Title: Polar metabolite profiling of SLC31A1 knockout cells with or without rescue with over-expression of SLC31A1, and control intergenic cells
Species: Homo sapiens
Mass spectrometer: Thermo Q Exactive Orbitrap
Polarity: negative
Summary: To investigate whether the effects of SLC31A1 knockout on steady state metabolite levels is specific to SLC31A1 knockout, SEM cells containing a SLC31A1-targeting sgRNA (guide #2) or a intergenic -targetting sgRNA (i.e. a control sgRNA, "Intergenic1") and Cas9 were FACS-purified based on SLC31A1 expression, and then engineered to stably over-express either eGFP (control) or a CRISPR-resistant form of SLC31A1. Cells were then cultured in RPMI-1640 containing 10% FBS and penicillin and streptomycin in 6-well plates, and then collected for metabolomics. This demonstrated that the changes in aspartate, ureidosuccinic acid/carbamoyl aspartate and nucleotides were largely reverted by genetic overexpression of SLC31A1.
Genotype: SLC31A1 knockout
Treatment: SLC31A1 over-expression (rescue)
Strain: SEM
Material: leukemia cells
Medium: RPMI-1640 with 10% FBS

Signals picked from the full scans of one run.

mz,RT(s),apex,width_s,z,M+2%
289.034,662,7.7e5,8,-,-
705.970,662,7.6e5,16,-,-
198.004,662,7.2e5,19,-,-
563.935,662,6.6e5,13,1,44
781.458,662,4.5e5,8,-,-
513.975,662,3.9e5,13,-,-
272.481,662,3.3e5,5,-,-
392.904,663,1.6e6,11,1,-
134.047,664,2.4e6,27,1,-
264.474,664,2.0e6,13,-,-
119.035,664,1.8e6,11,-,-
517.974,664,1.1e6,8,-,-
353.054,664,8.8e5,8,1,-
149.009,664,6.0e5,11,-,-
346.011,664,3.7e5,11,-,-
334.047,664,3.3e5,8,-,-
449.939,665,9.8e5,6,-,-
237.025,665,3.5e6,11,-,-
335.043,665,1.3e6,10,-,-
426.982,665,1.0e6,12,1,-
289.937,665,5.0e5,8,-,-
197.977,665,3.8e5,13,-,-
161.009,667,3.7e6,13,-,-
376.021,667,2.0e6,10,-,-
453.034,667,1.4e6,8,1,-
135.024,667,8.8e5,6,-,-
479.949,667,8.4e5,30,1,-
246.919,667,7.3e5,8,-,-
367.487,667,5.2e5,4,-,-
221.030,667,4.5e5,10,-,-
139.015,667,4.0e5,13,-,-
179.020,667,3.7e5,6,-,-
191.020,669,3.1e6,14,-,-
88.988,669,9.5e5,6,-,-
142.999,669,5.1e5,13,-,-
408.031,669,5.0e5,8,-,-
173.009,669,4.6e5,10,-,-
154.996,669,4.3e5,10,-,-
735.981,670,1.4e6,11,1,-
282.020,670,1.0e6,8,-,-
157.012,670,9.9e5,30,-,-
103.004,670,7.1e5,13,-,-
546.503,670,4.1e5,6,-,-
295.067,670,3.5e5,10,-,-
390.956,670,3.2e5,5,-,-
402.996,671,2.5e6,13,1,-
392.991,671,3.9e5,11,-,-
422.994,672,2.6e6,14,1,-
423.000,672,2.2e6,12,-,-
456.993,672,1.8e6,14,1,-
310.989,672,1.7e6,29,-,-
135.024,672,1.5e6,10,-,-
135.025,672,1.3e6,8,-,-
423.062,672,1.0e6,13,-,-
421.997,672,6.2e5,15,-,-
178.992,672,4.1e5,42,-,-
423.258,672,3.7e5,13,-,-
422.792,672,3.4e5,20,-,-
134.989,672,3.4e5,6,-,-
393.047,672,3.2e5,22,-,-
381.049,673,3.4e6,5,-,-
407.028,673,3.1e6,10,-,-
321.027,673,3.0e6,12,1,-
307.048,673,2.2e6,8,1,-
350.042,673,2.0e6,3,-,-
228.997,673,1.8e6,21,-,-
257.982,673,1.7e6,3,-,-
378.037,673,1.6e6,10,-,-
335.043,673,1.6e6,4,-,-
136.892,673,1.4e6,6,-,-
96.978,673,1.3e6,37,-,-
320.031,673,1.2e6,3,-,-
279.053,673,1.2e6,12,-,-
277.037,673,1.1e6,3,-,-
245.971,673,9.5e5,3,-,-
165.040,673,9.3e5,6,-,-
567.054,673,8.8e5,12,-,-
319.012,673,8.3e5,4,-,-
305.032,673,7.7e5,6,-,-
105.758,673,6.6e5,16,-,-
306.052,673,6.1e5,6,-,-
406.032,673,5.5e5,13,-,-
249.042,673,5.4e5,5,-,-
415.037,673,5.4e5,14,-,-
278.057,673,5.1e5,5,-,-
393.039,673,4.6e5,18,-,-
164.057,673,4.4e5,10,-,-
321.001,673,4.4e5,36,-,-
295.885,673,4.2e5,8,-,-
233.011,673,4.1e5,10,-,-
297.883,673,3.8e5,5,-,-
587.031,673,3.7e5,12,-,-
289.116,675,5.7e5,10,-,-
309.992,675,4.7e5,29,-,-
135.071,675,3.5e5,19,-,-
168.984,675,3.3e5,32,-,-
437.019,676,1.6e6,14,-,-
422.051,677,4.2e5,11,-,-
154.996,677,4.2e5,8,-,-
189.052,677,3.1e5,8,-,-
266.052,678,3.8e5,13,-,-
172.955,678,1.4e6,37,-,-
135.036,678,1.2e6,14,-,-
459.001,678,8.8e5,15,-,-
319.044,678,8.2e5,10,-,-
394.044,678,3.9e5,12,-,-
407.008,678,3.3e5,13,-,-
277.930,680,8.5e5,12,1,-
392.027,680,4.3e5,8,-,-
282.010,680,3.9e5,11,-,-
86.025,680,3.3e5,14,-,-
742.070,681,5.3e5,11,-,-
197.977,681,4.3e5,6,-,-
204.945,683,4.9e5,13,-,-
154.996,683,4.4e5,14,-,-
175.036,685,2.4e6,11,-,-
170.939,685,7.4e5,13,-,-
100.934,685,7.2e5,16,-,-
232.940,685,4.5e5,10,-,-
363.058,685,4.4e5,11,-,-
289.938,685,4.4e5,18,-,-
153.990,685,4.2e5,8,-,-
244.940,686,1.8e6,16,-,-
76.970,686,2.7e6,46,-,-
132.030,686,2.7e6,11,-,-
285.073,686,1.6e6,11,1,-
602.988,686,4.9e5,19,1,-
274.935,686,4.0e5,11,-,-
274.962,686,3.1e5,8,-,-
295.885,687,3.1e5,30,-,-
80.965,688,1.2e6,248,-,-
353.054,688,6.0e5,12,1,-
135.036,688,5.4e5,21,-,-
126.020,688,3.1e5,45,-,-
388.966,689,8.5e5,28,1,-
172.918,689,4.5e5,30,-,-
241.012,691,1.7e6,10,1,-
335.043,691,1.0e6,21,-,-
402.012,691,7.6e5,12,-,-
458.928,691,4.3e5,13,-,-
184.986,691,3.9e5,21,-,-
341.073,691,3.5e5,10,-,-
191.020,693,1.9e6,14,-,-
304.946,693,7.6e5,36,-,-
304.996,693,6.7e5,18,-,-
217.959,693,6.0e5,18,-,-
135.025,693,5.6e5,6,-,-
197.977,693,5.0e5,8,-,-
267.036,693,4.2e5,26,-,-
153.991,694,4.3e5,10,-,-
336.010,696,2.1e6,10,1,-
453.034,696,1.0e6,13,1,-
391.934,696,6.0e5,10,-,-
363.870,696,4.6e5,13,-,-
72.993,696,4.5e5,18,-,-
368.977,696,4.0e5,8,-,-
319.012,696,3.5e5,11,-,-
452.037,696,3.4e5,11,-,-
334.022,697,5.6e5,8,-,-
206.031,697,5.1e5,13,-,-
262.025,697,4.7e5,11,-,-
358.939,697,4.1e5,7,-,-
263.022,699,2.0e6,8,1,-
291.017,699,5.4e5,11,-,-
246.990,699,3.1e6,8,1,-
178.983,699,1.4e6,14,-,-
245.994,699,8.6e5,8,-,-
156.923,699,6.7e5,11,-,-
303.917,699,5.8e5,7,-,-
308.945,699,4.0e5,12,-,-
135.036,699,3.6e5,14,-,-
234.955,699,3.6e5,26,-,-
153.992,699,3.4e5,6,-,-
280.961,699,3.3e5,6,-,-
261.966,701,7.5e5,13,-,-
200.950,701,5.8e5,24,-,-
153.991,701,5.2e5,16,-,-
299.953,701,4.2e5,12,-,-
177.986,701,3.9e5,11,-,-
300.950,702,1.5e6,12,-,-
222.972,702,8.8e5,12,-,-
221.030,702,5.7e5,14,-,-
154.996,702,5.3e5,27,-,-
316.981,702,4.0e5,23,-,-
272.883,704,3.1e6,8,-,-
161.009,704,1.9e6,13,-,-
195.906,704,1.1e6,22,-,-
245.030,704,1.1e6,11,-,-
265.057,704,6.9e5,8,-,-
340.999,704,4.8e5,9,1,-
154.003,704,4.4e5,27,-,-
117.929,704,4.2e5,43,-,-
192.911,704,3.9e5,11,-,-
309.047,704,3.4e5,13,-,-
247.010,704,3.2e5,9,-,-
273.883,705,6.5e5,8,-,-
418.977,705,3.1e5,10,1,-
76.970,705,3.4e6,13,-,-
96.978,705,1.2e6,6,-,-
205.035,705,9.2e5,10,-,-
145.014,705,8.7e5,23,-,-
460.901,705,6.7e5,28,-,-
197.996,705,5.0e5,10,-,-
196.903,705,3.8e5,11,-,-
273.026,705,3.8e5,8,-,-
258.921,705,3.7e5,14,-,-
350.861,705,3.5e5,9,1,-
235.046,705,3.2e5,8,-,-
494.891,707,2.2e6,21,1,-
87.009,707,2.8e6,6,-,-
458.903,707,1.6e6,26,-,-
157.014,707,9.5e5,6,-,-
170.009,707,5.5e5,10,-,-
197.978,707,5.3e5,24,-,-
791.940,707,4.2e5,16,1,-
127.004,707,4.2e5,31,-,-
153.990,707,4.1e5,11,-,-
189.004,707,3.3e5,14,-,-
329.964,708,1.6e6,7,-,-
408.938,708,6.4e5,6,1,-
251.987,709,3.3e6,8,-,-
201.004,709,3.2e6,18,1,-
390.982,709,1.5e6,10,1,6
168.981,709,7.2e5,11,-,-
190.983,709,6.3e5,10,-,-
363.938,709,6.1e5,6,1,-
253.983,709,5.3e5,7,-,-
438.949,709,5.3e5,10,-,-
389.986,709,3.9e5,7,-,-
364.021,710,2.8e6,7,-,-
359.975,710,1.9e6,11,-,-
312.008,710,1.4e6,11,-,-
219.015,710,2.9e6,11,1,-
283.995,710,1.1e6,10,-,-
113.025,710,4.4e5,16,-,-
393.949,710,3.7e5,8,-,-
394.032,712,1.9e6,8,-,-
186.934,712,1.6e6,10,-,-
99.009,712,1.5e6,8,-,-
321.027,712,1.0e6,8,1,-
239.004,712,9.6e5,51,-,-
175.006,712,9.3e5,13,-,-
220.993,712,7.0e5,16,-,-
193.035,712,5.6e5,14,-,-
85.030,712,5.1e5,14,-,-
289.029,712,4.6e5,392,-,-
340.982,712,4.4e5,7,-,-
140.981,712,3.9e5,10,-,-
142.944,712,3.7e5,10,-,-
425.039,713,2.1e6,8,1,4
293.032,713,1.2e6,11,1,-
100.988,713,3.0e6,11,-,-
198.934,713,1.6e6,13,-,-
323.043,713,1.1e6,8,1,-
303.917,713,7.3e5,6,-,-
424.042,713,6.9e5,7,-,-
241.916,713,6.2e5,12,-,-
166.975,713,6.1e5,10,-,-
381.029,713,6.0e5,9,1,-
275.022,713,3.9e5,5,-,-
351.019,713,3.8e5,7,-,-
394.992,713,3.7e5,45,-,-
455.049,713,3.6e5,6,-,-
292.036,713,3.3e5,7,1,43
138.988,713,3.1e5,13,-,-
370.993,715,3.2e5,9,-,-
105.019,715,3.8e6,26,-,-
245.039,715,9.9e5,523,-,-
333.927,715,7.7e5,13,1,-
305.069,715,6.4e5,11,2,-
427.054,715,5.2e5,8,-,-
349.022,715,4.9e5,13,-,-
204.020,715,4.2e5,13,-,-
394.976,715,4.1e5,6,-,-
452.083,715,3.7e5,12,1,-
319.011,715,3.5e5,9,-,-
614.149,716,3.5e5,12,1,-
304.996,717,1.8e6,8,1,-
396.047,717,1.8e6,8,-,-
245.994,717,8.9e5,9,-,-
280.961,717,8.1e5,10,-,-
161.026,717,4.8e5,16,-,-
143.016,717,4.6e5,14,-,-
210.034,717,4.2e5,11,-,-
471.007,717,3.3e5,7,-,-
246.990,718,3.1e6,8,1,-
611.146,718,2.2e6,11,1,9
232.015,718,1.1e6,8,-,-
263.022,718,1.1e6,14,1,-
205.016,718,1.7e6,14,-,-
310.972,718,1.2e6,8,-,-
617.153,718,1.1e6,11,1,9
388.949,718,8.3e5,9,1,-
588.076,718,6.8e5,12,-,-
203.001,718,4.9e5,11,-,-
215.001,718,4.9e5,11,-,-
158.010,718,4.6e5,14,-,-
290.997,718,4.4e5,10,-,-
304.000,718,4.0e5,8,-,-
358.939,718,3.5e5,10,-,-
262.025,718,3.3e5,10,-,-
235.027,718,3.3e5,9,-,-
236.969,718,3.2e5,11,-,-
292.961,719,6.0e5,8,-,-
222.943,719,5.6e5,10,-,-
110.970,720,1.2e6,13,-,-
128.968,720,1.0e6,11,-,-
226.932,720,8.9e5,9,-,-
200.953,720,3.6e5,8,-,-
186.969,720,3.4e5,10,-,-
300.914,721,9.5e5,9,-,-
684.958,721,3.2e5,11,-,-
132.995,721,3.8e6,11,-,-
204.980,721,3.0e6,10,-,-
376.895,721,2.3e6,8,1,9
155.916,721,1.7e6,16,-,-
299.917,721,1.4e6,9,1,-
221.939,721,1.3e6,10,-,-
264.947,721,9.7e5,11,-,-
131.999,721,9.5e5,11,-,-
200.965,721,8.6e5,14,-,-
203.983,721,7.8e5,8,-,-
99.926,721,7.4e5,16,-,-
114.984,721,6.8e5,13,-,-
261.006,721,5.5e5,10,-,-
334.023,721,5.2e5,6,-,-
188.913,721,4.9e5,19,-,-
245.011,721,4.8e5,8,-,-
202.941,721,4.4e5,10,-,-
263.950,721,3.8e5,10,-,-
149.954,721,3.7e5,11,-,-
320.991,721,3.4e5,11,-,-
88.966,721,3.4e5,11,-,-
88.984,721,3.2e5,11,-,-
282.957,723,3.9e6,10,1,-
594.927,723,2.6e6,10,1,18
243.895,723,1.9e6,14,-,-
234.026,723,1.1e6,13,-,-
192.962,723,9.7e5,13,-,-
281.961,723,8.8e5,9,-,-
510.958,723,8.6e5,12,1,17
380.975,723,4.3e5,11,-,-
173.926,723,3.9e5,14,-,-
153.990,723,3.5e5,10,-,-
162.041,723,3.5e5,13,-,-
332.007,724,6.1e5,8,-,-
209.976,725,2.4e6,14,-,-
100.934,725,2.3e6,19,-,-
115.921,725,6.3e5,19,-,-
588.935,725,5.6e5,11,-,-
211.972,725,4.6e5,14,-,-
522.942,725,4.1e5,13,1,-
272.936,725,3.7e5,12,-,-
422.039,725,3.3e5,12,-,-
290.947,726,1.2e6,14,-,-
313.950,726,4.2e5,12,-,-
493.947,726,3.6e5,8,2,-
251.962,726,3.7e6,14,2,-
76.970,726,2.4e6,16,-,-
366.927,726,2.1e6,10,1,10
289.949,726,1.6e6,11,1,-
402.996,726,1.6e6,11,1,-
269.943,726,1.4e6,11,-,-
88.990,726,1.3e6,14,-,-
138.988,726,8.5e5,18,-,-
314.946,726,7.9e5,12,1,-
88.992,726,5.9e5,10,-,-
392.904,726,5.7e5,14,1,18
271.939,726,5.7e5,12,1,-
111.020,726,5.4e5,27,-,-
197.996,726,5.1e5,13,-,-
616.907,726,4.9e5,11,1,17
261.073,726,3.8e5,12,-,-
101.934,726,3.3e5,19,-,-
398.968,726,3.2e5,14,-,-
348.917,728,1.2e6,10,1,10
198.954,728,7.9e5,337,-,-
365.931,728,5.6e5,12,-,-
330.961,728,4.8e5,18,-,-
252.960,728,4.3e5,9,-,-
154.003,728,3.5e5,11,-,-
212.969,728,3.2e5,14,-,-
442.018,730,1.4e6,13,1,-
369.049,730,1.0e6,18,1,-
350.042,730,9.5e5,15,-,-
272.919,730,5.1e5,6,-,-
392.924,730,4.8e5,9,-,-
134.895,730,4.6e5,37,-,-
526.913,730,4.0e5,11,-,-
194.941,730,3.9e5,6,-,-
163.113,730,3.6e5,281,-,-
304.925,731,4.6e5,15,-,-
351.038,731,3.8e6,15,1,-
111.009,731,3.2e6,6,-,-
333.028,731,6.6e5,16,1,-
153.990,731,5.8e5,21,-,-
492.933,733,3.6e6,8,1,13
194.928,733,3.5e6,6,-,-
196.885,733,2.3e6,8,-,-
171.911,733,1.6e6,11,-,-
